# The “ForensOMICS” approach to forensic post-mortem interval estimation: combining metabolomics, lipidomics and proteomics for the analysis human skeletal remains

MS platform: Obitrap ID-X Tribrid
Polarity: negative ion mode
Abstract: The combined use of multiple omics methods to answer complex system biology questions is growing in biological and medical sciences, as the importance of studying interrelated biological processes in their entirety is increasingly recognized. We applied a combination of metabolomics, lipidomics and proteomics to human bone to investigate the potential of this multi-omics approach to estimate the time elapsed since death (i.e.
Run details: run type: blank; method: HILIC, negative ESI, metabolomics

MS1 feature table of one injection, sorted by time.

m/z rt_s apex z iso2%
699.374 553 7.6e3 - -
899.829 553 7.3e3 - -
738.889 554 4.1e4 1 -
572.878 554 2.5e4 - -
442.894 554 2.1e4 - -
622.891 554 1.9e4 - -
641.880 554 1.5e4 - -
674.859 554 1.5e4 - -
497.335 554 1.4e4 - -
568.868 554 1.4e4 - -
663.894 554 1.3e4 - -
548.942 554 1.1e4 - -
480.954 554 1.1e4 - -
708.852 554 9.7e3 - -
573.892 554 9.0e3 - -
809.850 554 8.3e3 - -
579.859 554 7.6e3 - -
830.837 554 4.6e4 - -
510.882 554 2.3e4 - -
874.863 554 2.1e4 - -
697.887 554 1.8e4 - -
966.812 554 1.6e4 - -
250.965 554 1.4e4 - -
996.823 554 1.4e4 - -
844.853 554 1.3e4 - -
607.887 554 1.1e4 - -
181.976 554 1.1e4 - -
728.859 554 1.0e4 - -
648.860 554 1.0e4 2 -
709.868 554 9.0e3 - -
631.386 554 7.7e3 - -
534.876 554 1.5e4 - -
912.841 554 1.3e4 - -
376.904 554 1.1e4 - -
671.905 554 9.1e3 - -
551.916 554 8.6e3 - -
684.917 554 7.8e3 - -
806.829 554 7.7e3 - -
660.871 554 7.3e3 - -
725.373 554 7.3e3 - -
